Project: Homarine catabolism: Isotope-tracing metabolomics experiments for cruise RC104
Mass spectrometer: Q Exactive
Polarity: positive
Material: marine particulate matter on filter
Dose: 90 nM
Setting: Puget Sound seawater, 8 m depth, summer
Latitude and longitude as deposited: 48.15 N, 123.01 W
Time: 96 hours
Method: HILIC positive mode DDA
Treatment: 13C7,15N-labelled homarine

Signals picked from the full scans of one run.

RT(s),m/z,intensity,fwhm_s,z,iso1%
647,116.107,1.3e4,15,-,-
647,868.081,1.3e4,9,-,-
649,442.059,7.4e4,33,-,-
649,389.056,6.2e4,43,-,-
649,450.047,5.9e4,51,-,-
649,870.079,5.9e4,21,-,-
649,609.057,5.6e4,45,1,41
649,604.064,5.2e4,28,-,-
649,503.050,4.2e4,51,-,-
649,552.558,3.9e4,36,-,-
649,554.555,3.7e4,39,-,-
649,551.560,3.1e4,28,-,-
649,161.107,2.4e4,35,-,-
649,602.016,2.1e4,48,-,-
649,422.547,1.7e4,16,-,-
649,439.013,1.4e4,15,-,-
649,107.087,1.1e4,8,-,-
650,871.077,8.1e4,43,-,-
650,419.552,7.1e4,29,-,-
650,723.051,6.2e4,71,-,-
650,417.554,6.1e4,29,-,-
650,184.967,5.0e4,48,-,-
650,182.970,3.8e4,56,-,-
650,712.566,3.1e4,38,-,-
650,367.547,3.0e4,20,-,-
650,874.572,2.8e4,36,1,82
650,601.018,2.4e4,50,-,-
650,821.069,2.3e4,33,-,-
650,759.029,1.8e4,20,-,-
650,174.004,1.8e4,60,-,-
650,725.048,1.5e4,10,-,-
650,598.023,1.4e4,16,-,-
650,327.963,1.3e4,23,-,-
650,201.123,1.1e4,16,-,-
650,527.554,1.0e4,11,-,-
651,312.547,6.6e4,32,-,-
651,344.041,6.5e4,35,-,-
651,447.051,6.5e4,27,-,-
651,713.565,3.7e4,28,-,-
651,236.986,3.3e4,68,-,-
651,761.026,2.5e4,39,1,74
651,360.507,2.5e4,56,-,-
651,105.045,2.5e4,52,-,-
651,215.089,2.0e4,21,-,-
651,739.101,1.6e4,27,-,-
651,195.007,1.6e4,58,-,-
651,187.978,1.3e4,14,-,-
653,495.062,3.5e4,43,-,-
653,232.044,3.2e4,38,-,-
653,711.568,2.7e4,37,-,-
653,314.544,2.7e4,28,-,-
653,234.041,1.8e4,47,-,-
653,505.048,1.3e4,23,-,-
654,171.994,3.4e4,58,-,-
654,579.559,1.9e4,23,-,-
654,823.066,1.8e4,43,-,-
654,611.053,1.5e4,13,-,-
654,664.057,1.5e4,35,-,-
654,80.050,1.3e4,22,-,-
655,289.139,8.2e4,17,-,-
655,878.067,4.0e4,23,-,-
655,189.123,2.1e4,19,-,-
655,196.067,1.2e4,19,-,-
657,329.134,4.9e4,37,-,-
657,660.063,4.4e4,6,-,-
657,443.058,3.1e4,25,-,-
657,143.154,1.6e4,26,-,-
657,578.561,1.4e4,17,-,-
657,226.159,1.4e4,9,-,-
657,83.536,1.4e4,8,-,-
657,825.063,1.4e4,17,-,-
657,309.551,1.4e4,19,-,-
657,146.010,1.1e4,8,-,-
658,234.989,2.9e4,58,-,-
658,95.050,2.7e4,10,-,-
658,202.107,2.4e4,19,-,-
658,471.556,1.7e4,21,-,-
658,228.232,1.6e4,8,-,-
658,98.097,1.6e4,28,-,-
658,130.086,1.5e4,24,-,-
658,127.073,1.4e4,13,-,-
659,760.027,2.4e4,35,-,-
659,186.971,2.3e4,60,-,-
659,346.054,1.1e4,12,-,-
661,174.087,7.3e4,18,-,-
661,91.543,2.3e4,53,-,-
661,603.015,1.5e4,16,-,-
661,175.123,1.2e4,18,-,-
662,101.108,7.4e4,15,-,-
662,124.006,7.3e4,48,-,-
662,147.076,2.0e4,37,-,-
662,177.095,1.9e4,32,-,-
662,84.057,1.8e4,13,-,-
662,556.553,1.0e4,9,-,-
663,164.092,4.5e4,25,-,-
663,253.182,3.1e4,14,-,-
663,367.497,2.6e4,55,-,-
663,368.495,2.5e4,56,-,-
663,223.954,2.4e4,60,-,-
663,183.030,1.9e4,23,-,-
663,343.005,1.7e4,37,-,-
663,183.160,1.3e4,12,-,-
663,194.070,1.3e4,8,-,-
664,108.081,4.6e4,148,-,-
664,244.202,4.4e4,11,-,-
664,86.084,3.9e4,63,-,-
664,273.050,2.4e4,44,-,-
664,199.007,1.6e4,51,-,-
664,182.117,1.5e4,8,-,-
664,307.001,1.4e4,35,-,-
664,126.037,1.2e4,9,-,-
664,133.063,8.9e3,7,-,-
666,172.007,7.1e4,68,-,-
666,275.135,6.2e4,34,-,-
666,599.255,3.5e4,11,-,-
666,305.003,3.3e4,21,-,-
666,157.036,2.9e4,50,-,-
666,238.984,2.4e4,55,-,-
666,106.053,2.4e4,12,-,-
666,218.964,1.9e4,45,-,-
666,151.131,1.7e4,19,-,-
666,199.961,1.5e4,15,-,-
666,277.144,1.2e4,10,-,-
666,105.074,1.2e4,11,-,-
667,209.980,7.2e4,67,-,-
667,173.021,5.7e4,38,-,-
667,278.140,4.3e4,16,-,-
667,251.111,3.5e4,15,-,-
667,157.987,2.7e4,49,-,-
667,215.089,2.4e4,13,-,-
667,84.058,2.1e4,15,-,-
667,356.117,1.9e4,11,-,-
667,110.072,1.7e4,14,-,-
667,93.022,1.6e4,31,-,-
667,722.051,1.4e4,10,-,-
667,171.010,1.3e4,23,-,-
668,185.980,7.0e4,71,-,-
668,200.043,5.6e4,45,-,-
668,310.053,4.3e4,16,-,-
668,260.055,3.6e4,49,-,-
668,288.933,3.0e4,32,-,-
668,128.983,2.8e4,33,-,-
668,348.148,2.6e4,16,-,-
668,358.510,2.5e4,41,-,-
668,158.029,2.2e4,11,-,-
668,269.039,2.0e4,18,-,-
668,69.045,1.7e4,17,-,-
668,314.544,1.6e4,14,-,-
668,212.074,1.4e4,10,-,-
668,116.107,1.4e4,14,-,-
668,294.885,9.8e3,13,-,-
669,73.532,8.2e4,86,-,-
669,303.903,2.9e4,42,-,-
669,191.103,2.4e4,25,-,-
669,90.526,1.8e4,12,-,-
669,136.062,1.4e4,20,-,-
669,242.987,1.3e4,12,-,-
671,140.011,7.9e4,38,-,-
671,153.984,7.0e4,87,-,-
671,269.027,5.4e4,16,-,-
671,115.059,3.0e4,50,-,-
671,200.001,2.9e4,46,-,-
671,202.003,1.9e4,54,-,-
671,211.978,1.7e4,48,-,-
671,276.138,1.2e4,7,-,-
671,162.128,1.2e4,41,-,-
671,245.095,1.2e4,13,-,-
671,264.084,1.1e4,6,-,-
672,168.954,7.5e4,72,-,-
672,115.557,3.2e4,66,-,-
672,208.984,2.9e4,53,-,-
672,169.093,2.3e4,20,-,-
672,365.500,2.1e4,8,-,-
672,260.987,1.7e4,62,-,-
672,114.055,1.1e4,11,-,-
673,217.118,3.7e4,15,-,-
673,161.063,2.8e4,15,-,-
673,200.962,2.5e4,45,-,-
673,219.028,2.4e4,28,-,-
673,133.968,1.8e4,22,-,-
673,209.052,1.5e4,21,-,-
674,99.044,3.7e4,17,-,-
674,138.091,2.2e4,14,-,-
674,158.081,2.0e4,16,-,-
674,130.086,1.4e4,12,-,-
674,146.081,1.4e4,10,-,-
674,146.010,1.2e4,16,-,-
676,182.073,3.4e4,14,-,-
676,366.498,2.1e4,49,-,-
676,220.961,1.8e4,62,-,-
676,215.088,1.6e4,14,-,-
676,214.017,1.4e4,50,-,-
676,608.009,1.2e4,6,-,-
676,290.937,9.4e3,12,-,-
677,161.092,4.0e4,24,-,-
677,145.133,4.0e4,11,-,-
677,212.020,2.1e4,58,-,-
677,203.139,1.6e4,14,-,-
677,97.040,1.2e4,126,-,-
677,66.035,9.6e3,5,-,-
